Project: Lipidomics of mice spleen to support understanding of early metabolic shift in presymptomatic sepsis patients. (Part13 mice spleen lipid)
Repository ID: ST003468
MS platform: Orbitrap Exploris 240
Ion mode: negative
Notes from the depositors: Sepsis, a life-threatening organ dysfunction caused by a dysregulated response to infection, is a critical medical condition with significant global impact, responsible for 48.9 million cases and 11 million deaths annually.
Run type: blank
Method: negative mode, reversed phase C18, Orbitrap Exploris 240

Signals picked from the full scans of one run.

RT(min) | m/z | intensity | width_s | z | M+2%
18.03 | 808.834 | 2.7e4 | 28 | - | -
18.03 | 677.544 | 2.6e4 | 9 | - | -
18.05 | 786.842 | 4.7e4 | 126 | - | -
18.05 | 274.961 | 2.4e4 | 20 | - | -
18.05 | 561.841 | 2.3e4 | 7 | - | -
18.05 | 209.155 | 2.2e4 | 10 | - | -
18.05 | 360.857 | 2.2e4 | 7 | - | -
18.05 | 247.890 | 2.1e4 | 15 | - | -
18.06 | 344.135 | 3.3e4 | 9 | - | -
18.06 | 564.820 | 2.3e4 | 16 | - | -
18.06 | 788.777 | 2.1e4 | 12 | - | -
18.07 | 274.982 | 3.1e4 | 44 | - | -
18.07 | 521.913 | 2.5e4 | 11 | - | -
18.07 | 495.109 | 2.1e4 | 9 | - | -
18.08 | 706.812 | 3.5e4 | 6 | - | -
18.08 | 773.810 | 2.8e4 | 14 | - | -
18.08 | 860.848 | 2.2e4 | 5 | - | -
18.09 | 490.823 | 2.5e4 | 28 | - | -
18.09 | 565.834 | 2.5e4 | 13 | - | -
18.10 | 486.903 | 2.4e4 | 22 | - | -
18.10 | 611.149 | 2.2e4 | 8 | - | -
18.11 | 799.820 | 3.2e4 | 52 | - | -
18.11 | 574.848 | 3.2e4 | 19 | - | -
18.11 | 1101.877 | 2.5e4 | 7 | - | -
18.12 | 598.854 | 3.9e4 | 22 | - | -
18.12 | 912.786 | 2.8e4 | 4 | - | -
18.12 | 543.873 | 2.5e4 | 4 | - | -
18.12 | 381.958 | 2.4e4 | 10 | - | -
18.12 | 296.951 | 2.2e4 | 14 | - | -
18.12 | 341.913 | 2.1e4 | 6 | - | -
18.13 | 735.844 | 3.1e4 | 158 | - | -
18.13 | 453.867 | 2.8e4 | 16 | - | -
18.13 | 618.221 | 2.6e4 | 4 | - | -
18.13 | 710.823 | 2.4e4 | 12 | - | -
18.13 | 349.912 | 2.1e4 | 23 | - | -
18.14 | 657.829 | 2.8e4 | 10 | - | -
18.14 | 642.835 | 2.2e4 | 10 | - | -
18.15 | 711.837 | 3.4e4 | 13 | - | -
18.15 | 416.846 | 2.5e4 | 5 | - | -
18.15 | 354.849 | 2.3e4 | 28 | - | -
18.15 | 716.841 | 2.2e4 | 5 | - | -
18.15 | 727.813 | 2.1e4 | 9 | - | -
18.17 | 637.833 | 2.5e4 | 7 | - | -
18.17 | 433.128 | 2.3e4 | 4 | - | -
18.17 | 327.180 | 2.3e4 | 24 | - | -
18.18 | 302.899 | 2.4e4 | 4 | - | -
18.18 | 488.887 | 2.1e4 | 5 | - | -
18.19 | 522.195 | 2.9e4 | 14 | - | -
18.19 | 257.819 | 2.8e4 | 29 | - | -
18.19 | 241.946 | 2.4e4 | 20 | - | -
18.19 | 597.134 | 2.3e4 | 14 | - | -
18.20 | 689.848 | 3.0e4 | 72 | - | -
18.20 | 589.901 | 2.3e4 | 13 | - | -
18.20 | 324.869 | 2.1e4 | 8 | - | -
18.21 | 493.112 | 2.7e4 | 18 | - | -
18.21 | 341.108 | 2.4e4 | 12 | - | -
18.21 | 228.846 | 2.3e4 | 25 | - | -
18.21 | 451.852 | 2.3e4 | 5 | - | -
18.22 | 789.790 | 2.4e4 | 10 | - | -
18.23 | 725.815 | 2.6e4 | 13 | - | -
18.23 | 228.963 | 2.4e4 | 27 | - | -
18.23 | 402.885 | 2.2e4 | 16 | - | -
18.24 | 850.819 | 3.4e4 | 19 | - | -
18.24 | 405.267 | 2.4e4 | 11 | - | -
18.24 | 495.849 | 2.4e4 | 12 | - | -
18.24 | 322.893 | 2.2e4 | 18 | - | -
18.26 | 773.808 | 2.5e4 | 6 | - | -
18.27 | 453.925 | 2.8e4 | 18 | - | -
18.27 | 606.196 | 2.1e4 | 8 | - | -
18.29 | 711.837 | 3.4e4 | 21 | - | -
18.29 | 666.842 | 3.0e4 | 12 | - | -
18.29 | 524.866 | 2.1e4 | 16 | - | -
18.30 | 560.808 | 3.1e4 | 33 | - | -
18.30 | 427.861 | 2.9e4 | 7 | - | -
18.30 | 456.132 | 2.7e4 | 12 | - | -
18.30 | 677.545 | 2.5e4 | 5 | - | -
18.30 | 461.881 | 2.3e4 | 16 | - | -
18.31 | 747.805 | 2.5e4 | 4 | - | -
18.31 | 528.852 | 2.5e4 | 14 | - | -
18.31 | 556.875 | 2.1e4 | 5 | - | -
18.32 | 654.799 | 2.5e4 | 11 | - | -
18.32 | 488.887 | 2.4e4 | 5 | - | -
18.32 | 694.785 | 2.4e4 | 22 | - | -
18.32 | 380.159 | 2.3e4 | 20 | - | -
18.32 | 381.958 | 2.3e4 | 7 | - | -
18.33 | 337.205 | 2.6e4 | 45 | - | -
18.34 | 203.060 | 2.6e4 | 13 | - | -
18.34 | 501.859 | 2.1e4 | 9 | - | -
18.35 | 326.903 | 2.4e4 | 8 | - | -
18.36 | 232.932 | 2.7e4 | 25 | - | -
18.36 | 574.849 | 2.6e4 | 16 | - | -
18.36 | 521.855 | 2.4e4 | 20 | - | -
18.36 | 840.790 | 2.3e4 | 11 | - | -
18.36 | 543.873 | 2.3e4 | 9 | - | -
18.37 | 516.826 | 2.8e4 | 33 | - | -
18.38 | 408.887 | 2.4e4 | 6 | - | -
18.38 | 494.835 | 2.3e4 | 23 | - | -
18.40 | 639.856 | 2.9e4 | 24 | - | -
18.40 | 565.834 | 2.7e4 | 34 | - | -
18.41 | 248.922 | 2.9e4 | 8 | - | -
18.41 | 456.878 | 2.4e4 | 28 | - | -
18.41 | 486.903 | 2.1e4 | 7 | - | -
18.42 | 506.861 | 2.6e4 | 10 | - | -
18.42 | 808.834 | 2.4e4 | 17 | - | -
18.42 | 252.927 | 2.3e4 | 7 | - | -
18.42 | 854.831 | 2.3e4 | 14 | - | -
18.43 | 369.904 | 2.8e4 | 58 | - | -
18.43 | 844.802 | 2.5e4 | 10 | - | -
18.43 | 236.930 | 2.2e4 | 11 | - | -
18.44 | 618.222 | 2.9e4 | 61 | - | -
18.44 | 633.821 | 2.9e4 | 25 | - | -
18.44 | 789.789 | 2.4e4 | 12 | - | -
18.44 | 860.846 | 2.2e4 | 8 | - | -
18.45 | 621.861 | 4.0e4 | 39 | - | -
18.45 | 369.127 | 3.7e4 | 74 | - | -
18.45 | 546.182 | 2.5e4 | 27 | - | -
18.45 | 317.892 | 2.2e4 | 14 | - | -
18.46 | 493.112 | 2.6e4 | 18 | - | -
18.46 | 207.976 | 2.6e4 | 28 | - | -
18.47 | 666.059 | 3.3e4 | 32 | - | -
18.47 | 529.869 | 2.7e4 | 22 | - | -
18.47 | 247.890 | 2.1e4 | 4 | - | -
18.49 | 416.074 | 2.2e4 | 18 | - | -
18.49 | 478.943 | 2.2e4 | 6 | - | -
18.49 | 513.168 | 2.1e4 | 5 | - | -
18.51 | 475.886 | 3.1e4 | 52 | - | -
18.51 | 341.913 | 2.2e4 | 29 | - | -
18.52 | 490.824 | 2.9e4 | 36 | - | -
18.52 | 788.778 | 2.6e4 | 6 | - | -
18.53 | 698.797 | 3.7e4 | 3 | - | -
18.53 | 453.867 | 3.1e4 | 29 | - | -
18.53 | 588.827 | 2.4e4 | 20 | - | -
18.53 | 747.806 | 2.2e4 | 5 | - | -
18.53 | 228.846 | 2.2e4 | 14 | - | -
18.54 | 410.956 | 2.5e4 | 24 | - | -
18.54 | 360.858 | 2.2e4 | 7 | - | -
18.55 | 633.821 | 2.8e4 | 9 | - | -
18.55 | 494.245 | 2.5e4 | 24 | - | -
18.55 | 664.826 | 2.3e4 | 6 | - | -
18.55 | 706.811 | 2.2e4 | 5 | - | -
18.55 | 628.795 | 2.1e4 | 13 | - | -
18.56 | 596.839 | 2.7e4 | 7 | - | -
18.57 | 581.526 | 3.9e4 | 5 | - | -
18.57 | 666.842 | 2.9e4 | 9 | - | -
18.57 | 424.833 | 2.2e4 | 23 | - | -
18.57 | 274.960 | 2.2e4 | 10 | - | -
18.58 | 716.842 | 2.8e4 | 29 | - | -
18.58 | 587.827 | 2.8e4 | 9 | - | -
18.58 | 344.884 | 2.6e4 | 107 | - | -
18.58 | 453.925 | 2.4e4 | 21 | - | -
18.58 | 303.851 | 2.4e4 | 4 | - | -
18.58 | 486.903 | 2.3e4 | 16 | - | -
18.60 | 383.143 | 3.6e4 | 95 | - | -
18.60 | 734.830 | 2.7e4 | 13 | - | -
18.62 | 381.868 | 3.7e4 | 5 | - | -
18.63 | 639.856 | 3.9e4 | 5 | - | -
18.63 | 487.305 | 2.7e4 | 3 | - | -
18.63 | 265.886 | 2.5e4 | 62 | - | -
18.63 | 495.109 | 2.3e4 | 7 | - | -
18.63 | 575.800 | 2.1e4 | 14 | - | -
18.63 | 455.863 | 2.1e4 | 11 | - | -
18.64 | 516.827 | 2.3e4 | 26 | - | -
18.64 | 349.911 | 2.2e4 | 13 | - | -
18.65 | 597.134 | 3.4e4 | 34 | - | -
18.65 | 803.833 | 2.4e4 | 8 | - | -
18.65 | 513.169 | 2.3e4 | 8 | - | -
18.67 | 789.790 | 3.7e4 | 5 | - | -
18.67 | 597.856 | 3.0e4 | 61 | - | -
18.67 | 626.798 | 3.0e4 | 76 | - | -
18.67 | 417.899 | 2.8e4 | 5 | - | -
18.67 | 860.847 | 2.3e4 | 11 | - | -
18.67 | 589.841 | 2.2e4 | 12 | - | -
18.67 | 380.159 | 2.2e4 | 12 | - | -
18.68 | 561.840 | 3.0e4 | 21 | - | -
18.69 | 711.838 | 3.4e4 | 29 | - | -
18.69 | 706.811 | 3.1e4 | 10 | - | -
18.69 | 241.946 | 2.7e4 | 32 | - | -
18.69 | 450.359 | 2.4e4 | 7 | - | -
18.69 | 825.825 | 2.2e4 | 3 | - | -
18.71 | 545.187 | 2.7e4 | 9 | - | -
18.71 | 543.873 | 2.7e4 | 39 | - | -
18.71 | 543.162 | 2.5e4 | 41 | - | -
18.71 | 508.877 | 2.3e4 | 10 | - | -
18.71 | 519.117 | 2.1e4 | 4 | - | -
18.71 | 252.927 | 2.1e4 | 9 | - | -
18.72 | 505.101 | 2.2e4 | 9 | - | -
18.72 | 528.852 | 2.2e4 | 19 | - | -
18.74 | 495.109 | 2.6e4 | 5 | - | -
18.74 | 514.164 | 2.5e4 | 11 | - | -
18.75 | 340.899 | 3.3e4 | 57 | - | -
18.75 | 850.819 | 3.1e4 | 20 | - | -
18.75 | 326.903 | 2.4e4 | 12 | - | -
18.76 | 696.783 | 2.2e4 | 9 | - | -
18.76 | 277.067 | 2.1e4 | 58 | - | -
18.76 | 359.973 | 2.1e4 | 11 | - | -
18.77 | 298.156 | 3.9e4 | 75 | - | -
18.77 | 410.956 | 2.5e4 | 22 | - | -
18.77 | 666.841 | 2.4e4 | 15 | - | -
18.77 | 735.844 | 2.3e4 | 15 | - | -
18.78 | 604.196 | 3.0e4 | 43 | - | -
